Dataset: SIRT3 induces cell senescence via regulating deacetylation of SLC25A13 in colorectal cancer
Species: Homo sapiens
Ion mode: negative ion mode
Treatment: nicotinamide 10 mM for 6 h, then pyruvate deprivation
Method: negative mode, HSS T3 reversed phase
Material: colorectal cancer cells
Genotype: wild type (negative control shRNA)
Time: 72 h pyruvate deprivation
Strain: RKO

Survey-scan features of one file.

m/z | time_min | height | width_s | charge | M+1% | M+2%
218.0655 | 4.95 | 1.1e6 | 21 | 1 | 12 | -
134.0453 | 4.97 | 1.8e6 | 20 | - | - | -
214.8785 | 4.97 | 4.3e5 | 79 | - | - | -
292.1390 | 4.97 | 1.5e5 | 28 | - | - | -
246.0606 | 4.98 | 1.5e5 | 10 | - | - | -
116.9267 | 5.00 | 2.0e6 | 11 | - | - | -
101.0225 | 5.00 | 1.9e6 | 25 | - | - | -
122.0229 | 5.00 | 1.1e6 | 27 | - | - | -
131.0331 | 5.00 | 8.5e5 | 46 | - | - | -
119.0331 | 5.00 | 3.5e5 | 38 | - | - | -
103.9183 | 5.03 | 8.5e5 | 10 | - | - | -
214.8910 | 5.03 | 1.9e5 | 67 | - | - | -
89.0194 | 5.03 | 1.7e5 | 7 | - | - | -
96.8356 | 5.07 | 1.9e5 | 14 | - | - | -
360.0700 | 5.08 | 6.2e5 | 32 | 1 | 12 | -
146.9641 | 5.12 | 7.1e5 | 82 | - | - | -
89.0254 | 5.12 | 1.9e5 | 30 | - | - | -
134.0453 | 5.13 | 1.8e6 | 19 | - | - | -
122.0228 | 5.15 | 1.1e6 | 4 | - | - | -
752.0950 | 5.15 | 1.9e5 | 22 | 1 | 32 | -
540.0515 | 5.17 | 1.9e6 | 23 | - | - | -
360.1398 | 5.17 | 3.0e5 | 16 | - | - | -
664.1029 | 5.17 | 2.8e5 | 22 | - | - | -
698.0762 | 5.17 | 1.9e5 | 20 | - | - | -
101.0225 | 5.18 | 1.9e6 | 11 | - | - | -
158.0804 | 5.18 | 7.2e5 | 280 | - | - | -
807.0218 | 5.18 | 2.3e5 | 24 | - | - | -
175.0231 | 5.18 | 1.6e5 | 27 | - | - | -
96.9677 | 5.22 | 1.8e6 | 15 | - | - | -
122.0228 | 5.22 | 1.0e6 | 17 | - | - | -
96.9582 | 5.22 | 8.4e5 | 4 | - | - | -
725.0950 | 5.22 | 2.3e5 | 23 | - | - | -
663.1026 | 5.23 | 1.2e6 | 24 | - | - | -
730.0866 | 5.23 | 1.8e5 | 25 | - | - | -
103.9183 | 5.25 | 7.6e5 | 19 | - | - | -
96.9582 | 5.27 | 8.4e5 | 10 | - | - | -
541.0550 | 5.27 | 3.6e5 | 20 | - | - | -
88.9879 | 5.27 | 2.3e5 | 4 | - | - | -
88.9896 | 5.27 | 1.5e5 | 10 | - | - | -
588.0726 | 5.28 | 3.7e5 | 153 | - | - | -
101.0225 | 5.34 | 2.0e6 | 10 | - | - | -
134.0453 | 5.35 | 1.7e6 | 5 | - | - | -
129.0174 | 5.39 | 8.8e5 | 6 | 1 | 7 | -
89.0195 | 5.39 | 1.7e5 | 7 | - | - | -
362.0493 | 5.42 | 9.0e5 | 61 | - | - | -
655.1065 | 5.42 | 1.5e5 | 23 | - | - | -
116.9266 | 5.44 | 1.9e6 | 15 | - | - | -
634.1270 | 5.44 | 6.1e5 | 21 | - | - | -
649.0905 | 5.44 | 4.0e5 | 18 | 1 | 55 | -
666.0583 | 5.44 | 3.7e5 | 17 | - | - | -
648.5889 | 5.44 | 2.7e5 | 14 | - | - | -
611.1009 | 5.44 | 2.7e5 | 13 | - | - | -
711.0671 | 5.44 | 2.0e5 | 14 | 1 | 37 | -
354.0598 | 5.45 | 6.6e5 | 14 | 1 | 14 | -
305.0852 | 5.45 | 1.9e5 | 15 | - | - | -
665.5567 | 5.45 | 1.9e5 | 12 | - | - | -
306.0752 | 5.47 | 1.7e6 | 18 | 1 | 11 | -
338.0650 | 5.47 | 1.4e6 | 15 | 1 | 14 | 7
304.0595 | 5.47 | 6.7e5 | 13 | - | - | -
337.0430 | 5.47 | 2.3e5 | 63 | - | - | -
96.8358 | 5.47 | 2.3e5 | 21 | - | - | -
709.1168 | 5.47 | 2.2e5 | 19 | - | - | -
917.2170 | 5.47 | 1.9e5 | 9 | 1 | 61 | -
637.5977 | 5.49 | 1.0e6 | 13 | 2 | 55 | -
322.0700 | 5.49 | 8.7e5 | 16 | 1 | 13 | -
667.0613 | 5.49 | 8.0e5 | 20 | 1 | 28 | 41
700.0301 | 5.49 | 2.3e5 | 26 | 1 | 47 | -
370.0546 | 5.49 | 1.6e5 | 13 | - | - | -
96.9677 | 5.50 | 1.6e6 | 9 | - | - | -
638.5984 | 5.50 | 4.2e5 | 11 | 2 | 74 | -
611.0903 | 5.50 | 2.8e5 | 17 | - | - | -
635.1217 | 5.50 | 2.5e5 | 16 | - | - | -
662.0582 | 5.50 | 2.1e5 | 13 | 1 | 52 | -
732.0405 | 5.50 | 2.1e5 | 22 | 1 | 46 | -
288.0824 | 5.52 | 1.5e5 | 12 | - | - | -
706.0639 | 5.54 | 2.7e5 | 20 | - | - | -
664.5566 | 5.54 | 2.5e5 | 15 | - | - | -
99.9239 | 5.56 | 4.3e5 | 159 | - | - | -
96.9677 | 5.57 | 1.5e6 | 6 | - | - | -
119.0330 | 5.57 | 3.6e5 | 8 | - | - | -
101.0225 | 5.59 | 1.9e6 | 21 | - | - | -
134.0453 | 5.59 | 1.8e6 | 15 | - | - | -
131.0331 | 5.59 | 7.9e5 | 16 | - | - | -
262.1284 | 5.59 | 3.5e5 | 46 | 1 | 15 | -
189.8563 | 5.61 | 1.9e5 | 14 | - | - | -
214.8785 | 5.71 | 3.4e5 | 110 | - | - | -
116.9266 | 5.74 | 1.8e6 | 5 | - | - | -
144.9215 | 5.77 | 2.1e5 | 290 | - | - | -
225.8959 | 5.79 | 1.6e6 | 148 | - | - | -
465.7844 | 5.79 | 3.5e5 | 95 | - | - | -
233.9454 | 5.79 | 2.8e5 | 81 | - | - | -
479.8009 | 5.79 | 2.4e5 | 102 | - | - | -
171.9088 | 5.79 | 1.6e5 | 146 | - | - | -
96.9677 | 5.81 | 1.6e6 | 13 | - | - | -
252.9150 | 5.81 | 1.1e6 | 110 | - | - | -
192.9272 | 5.81 | 8.8e5 | 279 | - | - | -
187.9402 | 5.81 | 7.8e5 | 141 | - | - | -
324.8574 | 5.81 | 3.6e5 | 105 | - | - | -
346.8628 | 5.81 | 1.9e5 | 56 | - | - | -
528.7803 | 5.81 | 1.7e5 | 57 | - | - | -
209.9338 | 5.81 | 1.5e5 | 130 | - | - | -
511.7900 | 5.82 | 1.6e6 | 97 | 1 | 23 | 7
227.8930 | 5.82 | 5.4e5 | 112 | - | - | -
274.8577 | 5.82 | 3.5e5 | 104 | - | - | -
229.9358 | 5.82 | 3.5e5 | 128 | - | - | -
483.7954 | 5.82 | 2.5e5 | 105 | - | - | -
278.8519 | 5.82 | 2.1e5 | 106 | - | - | -
226.9077 | 5.82 | 1.5e5 | 119 | - | - | -
505.8006 | 5.82 | 1.5e5 | 66 | - | - | -
197.9008 | 5.84 | 9.5e5 | 148 | - | - | -
226.8226 | 5.84 | 1.5e5 | 86 | - | - | -
199.8978 | 5.86 | 3.4e5 | 144 | - | - | -
157.8612 | 5.86 | 3.1e5 | 146 | - | - | -
103.9183 | 5.87 | 1.2e6 | 21 | - | - | -
101.0225 | 5.89 | 2.0e6 | 6 | - | - | -
224.9199 | 5.89 | 9.6e5 | 114 | - | - | -
122.8922 | 5.89 | 5.6e5 | 147 | - | - | -
116.9266 | 5.91 | 1.9e6 | 16 | - | - | -
232.9297 | 5.92 | 6.6e5 | 113 | - | - | -
509.7950 | 5.92 | 3.8e5 | 94 | - | - | -
348.8577 | 5.94 | 1.4e6 | 107 | 1 | 13 | -
352.8522 | 5.94 | 1.3e6 | 108 | 1 | 9 | -
309.8550 | 5.94 | 5.2e5 | 130 | - | - | -
234.8544 | 5.94 | 2.7e5 | 146 | - | - | -
186.9323 | 5.94 | 2.1e5 | 108 | - | - | -
362.8739 | 5.96 | 7.2e5 | 156 | - | - | -
507.7956 | 5.96 | 7.2e5 | 95 | - | - | -
390.8687 | 5.96 | 4.5e5 | 94 | - | - | -
320.8629 | 5.96 | 3.0e5 | 87 | - | - | -
342.8234 | 5.96 | 2.1e5 | 91 | - | - | -
90.9316 | 5.97 | 3.5e5 | 272 | - | - | -
89.9238 | 5.97 | 2.2e5 | 163 | - | - | -
222.8284 | 6.04 | 4.7e5 | 107 | - | - | -
233.9292 | 6.06 | 7.6e5 | 154 | - | - | -
105.9340 | 6.06 | 2.4e5 | 150 | - | - | -
116.9266 | 6.08 | 2.1e6 | 16 | - | - | -
96.9677 | 6.08 | 1.6e6 | 25 | - | - | -
91.0018 | 6.08 | 1.5e6 | 8 | - | - | -
122.0228 | 6.08 | 1.1e6 | 8 | - | - | -
131.0331 | 6.08 | 9.8e5 | 24 | - | - | -
129.0174 | 6.08 | 9.8e5 | 42 | 1 | 8 | -
123.9445 | 6.08 | 6.1e5 | 150 | - | - | -
163.0231 | 6.08 | 2.4e5 | 37 | - | - | -
145.9288 | 6.08 | 2.4e5 | 151 | - | - | -
363.8743 | 6.08 | 1.9e5 | 106 | - | - | -
127.0382 | 6.08 | 1.8e5 | 255 | - | - | -
187.8719 | 6.09 | 4.2e5 | 146 | - | - | -
656.7120 | 6.09 | 2.2e5 | 80 | - | - | -
244.8832 | 6.09 | 1.8e5 | 103 | - | - | -
224.8255 | 6.14 | 3.9e5 | 106 | - | - | -
177.0210 | 6.14 | 2.6e5 | 22 | - | - | -
427.0048 | 6.14 | 1.6e5 | 16 | - | - | -
189.8689 | 6.16 | 2.6e5 | 146 | - | - | -
345.0785 | 6.16 | 2.5e5 | 17 | - | - | -
160.0597 | 6.18 | 4.8e5 | 38 | - | - | -
376.0647 | 6.18 | 2.6e5 | 37 | - | - | -
103.9183 | 6.19 | 1.2e6 | 27 | - | - | -
231.8935 | 6.21 | 4.9e5 | 148 | - | - | -
508.7964 | 6.21 | 2.3e5 | 94 | - | - | -
122.0228 | 6.24 | 1.2e6 | 31 | - | - | -
129.0174 | 6.24 | 9.3e5 | 24 | - | - | -
131.0331 | 6.24 | 8.8e5 | 32 | - | - | -
101.0225 | 6.26 | 2.0e6 | 5 | - | - | -
129.0538 | 6.26 | 6.0e5 | 121 | - | - | -
205.9343 | 6.29 | 5.6e5 | 155 | - | - | -
242.8861 | 6.29 | 5.4e5 | 106 | - | - | -
369.8422 | 6.33 | 2.4e5 | 103 | - | - | -
116.9266 | 6.34 | 1.9e6 | 5 | - | - | -
232.8573 | 6.34 | 4.0e5 | 107 | - | - | -
494.7876 | 6.34 | 2.1e5 | 91 | - | - | -
96.9677 | 6.36 | 1.6e6 | 32 | - | - | -
207.9172 | 6.36 | 3.3e5 | 148 | - | - | -
124.8893 | 6.39 | 1.8e5 | 109 | - | - | -
162.8917 | 6.39 | 1.5e5 | 229 | - | - | -
173.9244 | 6.39 | 1.5e5 | 137 | - | - | -
224.9077 | 6.41 | 1.6e5 | 114 | - | - | -
101.0225 | 6.43 | 1.9e6 | 4 | - | - | -
103.9183 | 6.43 | 1.4e6 | 8 | - | - | -
399.1074 | 6.43 | 1.8e5 | 16 | - | - | -
383.1128 | 6.44 | 1.1e6 | 18 | 1 | 18 | 4
307.8545 | 6.44 | 6.7e5 | 148 | - | - | -
208.9339 | 6.44 | 2.5e5 | 120 | - | - | -
311.8506 | 6.44 | 2.1e5 | 130 | - | - | -
146.9215 | 6.44 | 1.7e5 | 155 | - | - | -
322.0514 | 6.46 | 2.9e5 | 70 | - | - | -
261.8498 | 6.46 | 1.8e5 | 105 | - | - | -
99.9239 | 6.54 | 5.8e5 | 147 | - | - | -
116.9266 | 6.56 | 2.1e6 | 11 | - | - | -
134.0453 | 6.58 | 2.0e6 | 18 | - | - | -
229.9146 | 6.58 | 3.9e5 | 156 | - | - | -
188.9112 | 6.58 | 3.1e5 | 145 | - | - | -
350.8561 | 6.58 | 2.4e5 | 100 | - | - | -
163.9396 | 6.58 | 2.3e5 | 127 | - | - | -
371.9881 | 6.58 | 1.6e5 | 26 | - | - | -
101.0225 | 6.60 | 2.0e6 | 11 | - | - | -
179.9346 | 6.60 | 3.8e5 | 147 | - | - | -
227.0659 | 6.61 | 4.4e5 | 32 | - | - | -
87.9234 | 6.63 | 3.0e5 | 145 | - | - | -
273.0717 | 6.65 | 6.0e5 | 32 | - | - | -
134.0453 | 6.66 | 1.9e6 | 9 | - | - | -
237.0867 | 6.68 | 1.9e5 | 15 | - | - | -
101.0225 | 6.70 | 1.9e6 | 6 | - | - | -
194.9227 | 6.70 | 3.7e5 | 275 | - | - | -
242.0657 | 6.76 | 1.1e6 | 23 | 1 | 12 | -
122.0228 | 6.78 | 9.6e5 | 13 | - | - | -
188.9315 | 6.78 | 1.7e5 | 123 | - | - | -
134.0453 | 6.80 | 1.8e6 | 4 | - | - | -
103.9183 | 6.80 | 1.3e6 | 24 | - | - | -
214.8910 | 6.80 | 3.3e5 | 105 | - | - | -
241.9102 | 6.80 | 2.2e5 | 97 | - | - | -
102.9468 | 6.80 | 1.5e5 | 143 | - | - | -
101.0225 | 6.81 | 2.0e6 | 11 | - | - | -
112.0497 | 6.81 | 1.8e5 | 230 | - | - | -
96.9677 | 6.83 | 1.5e6 | 17 | - | - | -
241.8976 | 6.83 | 4.1e5 | 105 | - | - | -
249.8476 | 6.85 | 2.3e5 | 97 | - | - | -
239.9017 | 6.85 | 1.7e5 | 107 | - | - | -
251.8446 | 6.85 | 1.6e5 | 71 | - | - | -
146.9367 | 6.86 | 5.9e5 | 240 | - | - | -
178.9760 | 6.86 | 2.6e5 | 137 | - | - | -
129.0174 | 6.88 | 8.2e5 | 10 | - | - | -
104.9261 | 6.90 | 3.1e5 | 145 | - | - | -
101.0225 | 7.00 | 1.9e6 | 6 | - | - | -
232.9014 | 7.00 | 1.6e5 | 144 | - | - | -
269.2111 | 7.03 | 1.6e5 | 110 | - | - | -
259.8764 | 7.05 | 2.5e5 | 102 | - | - | -
364.1170 | 7.08 | 3.3e5 | 20 | - | - | -
122.0228 | 7.11 | 1.0e6 | 14 | - | - | -
131.0695 | 7.11 | 2.1e5 | 299 | - | - | -
96.9677 | 7.13 | 1.5e6 | 15 | - | - | -
269.9053 | 7.13 | 2.0e5 | 100 | - | - | -
285.9073 | 7.13 | 1.6e5 | 108 | - | - | -
103.9183 | 7.15 | 1.1e6 | 19 | - | - | -
378.0961 | 7.15 | 1.1e6 | 24 | 1 | 16 | -
243.8982 | 7.15 | 7.3e5 | 105 | - | - | -
245.8935 | 7.15 | 2.9e5 | 105 | - | - | -
129.0174 | 7.16 | 8.5e5 | 15 | - | - | -
131.0331 | 7.23 | 1.2e6 | 70 | - | - | -
157.0852 | 7.23 | 2.1e5 | 248 | - | - | -
135.0432 | 7.27 | 1.5e5 | 192 | - | - | -
292.9076 | 7.37 | 2.1e5 | 30 | - | - | -
146.9641 | 7.38 | 1.4e6 | 9 | - | - | -
200.9637 | 7.40 | 7.1e5 | 22 | - | - | -
132.8659 | 7.40 | 2.1e5 | 16 | - | - | -
258.9146 | 7.42 | 3.4e5 | 19 | - | - | -
303.9122 | 7.42 | 3.0e5 | 26 | - | - | -
371.8993 | 7.42 | 3.0e5 | 14 | - | - | -
156.9736 | 7.42 | 2.7e5 | 23 | - | - | -
103.9183 | 7.43 | 1.1e6 | 20 | - | - | -
299.9178 | 7.43 | 4.9e5 | 21 | - | - | -
275.9173 | 7.43 | 3.0e5 | 27 | - | - | -
102.9549 | 7.43 | 2.4e5 | 40 | - | - | -
146.9641 | 7.45 | 1.4e6 | 10 | - | - | -
129.9739 | 7.45 | 5.6e5 | 18 | - | - | -
362.1014 | 7.45 | 3.9e5 | 28 | 1 | 17 | -
180.9713 | 7.45 | 2.9e5 | 13 | - | - | -
420.8394 | 7.45 | 2.5e5 | 33 | - | - | -
416.8448 | 7.45 | 2.1e5 | 25 | - | - | -
248.9592 | 7.45 | 1.7e5 | 13 | - | - | -
129.0174 | 7.48 | 7.7e5 | 7 | - | - | -
260.9150 | 7.52 | 1.9e5 | 27 | - | - | -
96.9677 | 7.58 | 1.9e6 | 16 | - | - | -
243.8983 | 7.58 | 5.0e5 | 25 | - | - | -
241.8976 | 7.58 | 2.3e5 | 25 | - | - | -
129.0174 | 7.60 | 8.0e5 | 6 | - | - | -
245.8934 | 7.60 | 2.4e5 | 23 | - | - | -
164.9552 | 7.62 | 1.8e5 | 33 | - | - | -
171.1009 | 7.63 | 2.5e5 | 264 | - | - | -
145.0600 | 7.63 | 1.7e5 | 21 | - | - | -
146.0440 | 7.65 | 6.1e5 | 19 | - | - | -
317.0976 | 7.65 | 1.9e5 | 24 | - | - | -
122.0228 | 7.67 | 1.0e6 | 29 | - | - | -
115.0382 | 7.68 | 5.9e5 | 580 | - | - | -
241.8907 | 7.68 | 4.5e5 | 32 | - | - | -
302.1344 | 7.68 | 2.2e5 | 23 | - | - | -
186.9633 | 7.68 | 1.5e5 | 31 | - | - | -
214.0471 | 7.70 | 1.9e5 | 27 | - | - | -
199.8034 | 7.72 | 1.4e6 | 32 | - | - | -
78.9572 | 7.72 | 1.0e6 | 250 | - | - | -
154.0128 | 7.72 | 1.5e5 | 150 | - | - | -
129.0174 | 7.73 | 1.0e6 | 12 | - | - | -
129.0538 | 7.73 | 5.4e5 | 58 | - | - | -
153.0539 | 7.73 | 4.0e5 | 211 | - | - | -
159.0281 | 7.73 | 2.4e5 | 222 | - | - | -
173.1166 | 7.73 | 1.8e5 | 84 | - | - | -
193.8140 | 7.73 | 1.5e5 | 32 | - | - | -
119.0331 | 7.75 | 4.3e5 | 135 | - | - | -
145.0851 | 7.75 | 2.0e5 | 180 | - | - | -
113.0589 | 7.75 | 1.9e5 | 157 | - | - | -
199.0960 | 7.75 | 1.6e5 | 226 | - | - | -
202.0705 | 7.75 | 1.6e5 | 122 | - | - | -
116.9266 | 7.77 | 1.9e6 | 3 | - | - | -
308.0974 | 7.80 | 2.0e5 | 257 | - | - | -
103.9183 | 7.82 | 9.4e5 | 16 | - | - | -
201.8005 | 7.82 | 3.4e5 | 26 | - | - | -
116.9266 | 7.83 | 1.9e6 | 16 | - | - | -
209.8323 | 7.83 | 6.7e5 | 145 | - | - | -
222.8284 | 7.83 | 3.9e5 | 34 | - | - | -
137.0225 | 7.85 | 6.0e5 | 143 | - | - | -
141.0174 | 7.85 | 2.8e5 | 291 | - | - | -
159.8582 | 7.87 | 2.0e5 | 31 | - | - | -
90.9904 | 7.88 | 3.2e5 | 140 | - | - | -
88.9888 | 7.88 | 2.1e5 | 18 | - | - | -
205.8381 | 7.90 | 2.1e6 | 145 | - | - | -
207.8352 | 7.93 | 2.0e6 | 145 | - | - | -
122.0228 | 7.93 | 1.1e6 | 16 | - | - | -
101.0225 | 7.95 | 1.9e6 | 5 | - | - | -
215.8670 | 7.95 | 1.5e6 | 146 | - | - | -
149.0226 | 7.95 | 2.0e5 | 249 | - | - | -
217.8641 | 7.97 | 1.0e6 | 146 | - | - | -
237.9289 | 7.97 | 1.9e5 | 17 | - | - | -
219.8611 | 7.97 | 1.8e5 | 52 | - | - | -
116.9810 | 7.98 | 2.7e5 | 9 | - | - | -
162.8372 | 8.00 | 2.1e5 | 27 | - | - | -
181.0700 | 8.00 | 1.6e5 | 120 | - | - | -
89.0260 | 8.00 | 1.5e5 | 13 | - | - | -
631.9357 | 8.02 | 1.5e6 | 5 | 1 | 26 | -
313.0971 | 8.02 | 1.6e5 | 10 | - | - | -
606.0719 | 8.03 | 1.6e6 | 8 | 1 | 21 | -
122.0228 | 8.03 | 1.2e6 | 34 | - | - | -
119.0331 | 8.03 | 4.1e5 | 23 | - | - | -
215.1273 | 8.03 | 1.7e5 | 104 | - | - | -
118.9967 | 8.05 | 1.5e5 | 15 | - | - | -
586.1398 | 8.07 | 1.9e6 | 3 | - | - | -
313.0777 | 8.07 | 1.8e6 | 3 | - | - | -
464.0958 | 8.07 | 1.8e6 | 3 | - | - | -
629.1450 | 8.07 | 1.7e6 | 3 | - | - | -
534.1678 | 8.07 | 1.6e6 | 3 | - | - | -
601.1504 | 8.07 | 1.4e6 | 3 | - | - | -
743.1839 | 8.07 | 1.4e6 | 3 | 1 | 26 | -
283.0800 | 8.07 | 1.3e6 | 3 | - | - | -
312.0937 | 8.07 | 1.3e6 | 21 | - | - | -
191.0180 | 8.07 | 1.2e6 | 4 | - | - | -
133.0122 | 8.07 | 1.2e6 | 5 | - | - | -
613.1581 | 8.07 | 1.2e6 | 3 | - | - | -
374.0850 | 8.07 | 9.6e5 | 3 | - | - | -
530.1538 | 8.07 | 9.3e5 | 3 | - | - | -
467.0900 | 8.07 | 8.5e5 | 3 | - | - | -
365.0485 | 8.07 | 8.3e5 | 3 | - | - | -
298.0683 | 8.07 | 8.0e5 | 5 | - | - | -
210.9997 | 8.07 | 6.6e5 | 5 | - | - | -
230.5282 | 8.07 | 6.4e5 | 5 | - | - | -
610.1105 | 8.07 | 5.7e5 | 3 | - | - | -
311.0619 | 8.07 | 5.6e5 | 3 | - | - | -
382.0732 | 8.07 | 5.6e5 | 4 | - | - | -
572.1458 | 8.07 | 5.1e5 | 3 | - | - | -
243.0610 | 8.07 | 5.0e5 | 6 | - | - | -
323.0269 | 8.07 | 4.6e5 | 5 | - | - | -
265.0564 | 8.07 | 4.5e5 | 3 | - | - | -
439.0231 | 8.07 | 3.7e5 | 5 | - | - | -
707.1628 | 8.07 | 3.7e5 | 3 | - | - | -
350.1081 | 8.07 | 3.1e5 | 4 | - | - | -
329.0839 | 8.07 | 1.7e5 | 6 | - | - | -
345.0783 | 8.08 | 2.0e6 | 5 | - | - | -
483.2189 | 8.08 | 1.9e6 | 3 | 1 | 21 | -
376.0648 | 8.08 | 1.9e6 | 3 | - | - | -
612.2610 | 8.08 | 1.9e6 | 3 | 1 | 29 | -
318.0596 | 8.08 | 1.8e6 | 5 | - | - | -
349.0249 | 8.08 | 1.8e6 | 3 | - | - | -
411.9941 | 8.08 | 1.6e6 | 5 | - | - | -
474.1721 | 8.08 | 1.6e6 | 4 | - | - | -
775.1464 | 8.08 | 1.4e6 | 3 | - | - | -
337.0427 | 8.08 | 1.2e6 | 3 | - | - | -
525.1566 | 8.08 | 1.1e6 | 3 | - | - | -
367.0991 | 8.08 | 1.1e6 | 3 | - | - | -
105.0174 | 8.08 | 1.1e6 | 24 | - | - | -
332.1451 | 8.08 | 1.0e6 | 4 | - | - | -
446.0949 | 8.08 | 9.8e5 | 5 | - | - | -
328.0440 | 8.08 | 9.4e5 | 3 | - | - | -
664.1156 | 8.08 | 9.1e5 | 4 | 1 | 31 | -
470.2235 | 8.08 | 8.1e5 | 3 | - | - | -
315.0820 | 8.08 | 7.9e5 | 3 | - | - | -
497.0999 | 8.08 | 7.5e5 | 3 | - | - | -
260.0763 | 8.08 | 7.1e5 | 4 | - | - | -
298.0779 | 8.08 | 6.2e5 | 3 | - | - | -
530.1898 | 8.08 | 6.0e5 | 3 | - | - | -
427.0047 | 8.08 | 6.0e5 | 5 | - | - | -
420.1064 | 8.08 | 5.6e5 | 4 | - | - | -
320.0566 | 8.08 | 5.4e5 | 4 | - | - | -
338.0646 | 8.08 | 5.1e5 | 4 | - | - | -
271.0668 | 8.08 | 5.1e5 | 3 | - | - | -
357.1397 | 8.08 | 4.9e5 | 3 | - | - | -
575.1370 | 8.08 | 4.6e5 | 3 | - | - | -
653.1527 | 8.08 | 4.4e5 | 3 | - | - | -
424.1345 | 8.08 | 3.9e5 | 4 | - | - | -
380.0599 | 8.08 | 3.7e5 | 3 | - | - | -
492.1829 | 8.08 | 3.6e5 | 3 | - | - | -
321.0478 | 8.08 | 3.5e5 | 4 | - | - | -
558.0618 | 8.08 | 3.4e5 | 3 | - | - | -
371.1922 | 8.08 | 3.3e5 | 7 | - | - | -
387.1504 | 8.08 | 2.9e5 | 3 | - | - | -
205.0339 | 8.08 | 2.5e5 | 20 | - | - | -
378.1061 | 8.08 | 2.5e5 | 4 | - | - | -
385.1713 | 8.08 | 2.4e5 | 7 | - | - | -
122.0310 | 8.08 | 2.3e5 | 160 | - | - | -
115.0018 | 8.08 | 2.2e5 | 4 | - | - | -
295.0923 | 8.10 | 2.0e6 | 3 | - | - | -
495.0994 | 8.10 | 1.4e6 | 4 | 2 | 35 | -
335.0595 | 8.10 | 1.3e6 | 6 | - | - | -
330.1293 | 8.10 | 1.1e6 | 4 | - | - | -
